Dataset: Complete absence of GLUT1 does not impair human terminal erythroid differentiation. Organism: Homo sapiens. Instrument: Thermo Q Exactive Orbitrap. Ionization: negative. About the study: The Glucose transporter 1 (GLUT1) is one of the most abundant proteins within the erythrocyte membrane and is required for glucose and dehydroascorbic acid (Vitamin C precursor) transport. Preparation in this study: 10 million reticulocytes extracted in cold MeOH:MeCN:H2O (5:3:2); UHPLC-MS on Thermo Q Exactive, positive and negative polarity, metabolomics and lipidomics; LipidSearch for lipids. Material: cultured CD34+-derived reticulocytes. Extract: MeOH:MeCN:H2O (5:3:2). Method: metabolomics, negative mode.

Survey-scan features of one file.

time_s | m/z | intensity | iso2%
260 | 138.940 | 1.7e3 | -
260 | 103.002 | 1.6e3 | -
260 | 159.047 | 1.6e3 | -
260 | 122.035 | 1.6e3 | -
260 | 190.887 | 1.5e3 | -
261 | 266.942 | 2.2e3 | -
261 | 668.142 | 1.7e3 | -
261 | 207.897 | 1.5e3 | -
261 | 163.022 | 2.0e3 | -
261 | 241.870 | 1.9e3 | -
261 | 803.197 | 1.7e3 | -
261 | 164.034 | 1.5e3 | -
261 | 156.924 | 1.5e3 | -
261 | 108.044 | 1.4e3 | -
261 | 200.889 | 1.3e3 | -
261 | 110.034 | 1.3e3 | -
262 | 168.998 | 1.9e3 | -
262 | 199.097 | 2.0e3 | -
262 | 392.881 | 1.4e3 | -
262 | 330.917 | 1.4e3 | -
262 | 508.122 | 1.4e3 | -
262 | 445.085 | 1.4e3 | -
263 | 260.849 | 2.0e3 | -
263 | 817.158 | 1.9e3 | -
263 | 180.889 | 1.8e3 | -
263 | 225.186 | 1.4e3 | -
263 | 148.050 | 1.3e3 | -
263 | 76.968 | 1.8e4 | -
263 | 152.885 | 3.8e3 | -
263 | 274.863 | 2.8e3 | -
263 | 113.059 | 1.7e3 | -
263 | 684.173 | 1.6e3 | -
264 | 84.989 | 3.5e4 | -
264 | 115.075 | 1.7e4 | -
264 | 87.007 | 1.3e4 | -
264 | 180.859 | 3.5e3 | -
264 | 240.064 | 2.8e3 | -
264 | 130.982 | 1.9e3 | -
264 | 125.059 | 1.8e3 | -
264 | 172.141 | 1.6e3 | -
264 | 206.949 | 1.6e3 | -
264 | 155.045 | 1.5e3 | -
264 | 140.034 | 1.5e3 | -
264 | 253.866 | 1.3e3 | -
264 | 109.028 | 1.3e3 | -
264 | 126.904 | 2.0e3 | -
264 | 125.023 | 1.9e3 | -
264 | 97.039 | 1.8e3 | -
264 | 217.853 | 1.7e3 | -
264 | 130.058 | 1.5e3 | -
264 | 157.050 | 1.5e3 | -
264 | 141.029 | 1.4e3 | -
264 | 182.861 | 1.4e3 | -
265 | 315.894 | 1.7e3 | -
265 | 258.921 | 1.6e3 | -
265 | 242.867 | 1.3e3 | -
266 | 250.145 | 1.8e3 | -
266 | 231.021 | 1.6e3 | -
266 | 176.948 | 1.5e3 | -
266 | 312.893 | 1.3e3 | -
266 | 158.892 | 1.1e4 | -
266 | 269.861 | 4.1e3 | -
266 | 149.060 | 2.2e3 | -
266 | 222.871 | 2.1e3 | -
266 | 202.952 | 1.9e3 | -
266 | 134.035 | 1.8e3 | -
266 | 200.173 | 1.6e3 | -
266 | 201.112 | 1.5e3 | -
266 | 196.928 | 1.5e3 | -
266 | 316.881 | 1.3e3 | -
267 | 209.849 | 1.9e3 | -
267 | 176.883 | 1.8e3 | -
267 | 350.870 | 1.6e3 | -
267 | 142.948 | 1.3e3 | -
268 | 174.860 | 2.6e3 | -
268 | 136.897 | 1.6e3 | -
268 | 416.899 | 1.5e3 | -
268 | 71.049 | 1.4e3 | -
268 | 139.002 | 1.4e3 | -
268 | 144.065 | 1.3e3 | -
269 | 90.008 | 2.1e3 | -
269 | 276.943 | 1.4e3 | -
269 | 238.884 | 1.4e3 | -
269 | 184.985 | 1.5e3 | -
270 | 114.979 | 1.6e3 | -
271 | 108.019 | 2.3e3 | -
271 | 114.055 | 1.7e3 | -
271 | 197.957 | 1.5e3 | -
271 | 146.960 | 1.4e3 | -
271 | 84.989 | 3.2e4 | -
271 | 91.020 | 1.5e4 | -
271 | 328.901 | 1.8e3 | -
271 | 209.004 | 1.7e3 | -
271 | 297.243 | 1.3e3 | -
272 | 78.917 | 7.4e3 | -
272 | 228.030 | 2.1e3 | -
272 | 290.924 | 1.9e3 | -
272 | 217.853 | 1.8e3 | -
272 | 107.024 | 1.4e3 | -
272 | 241.062 | 1.3e3 | -
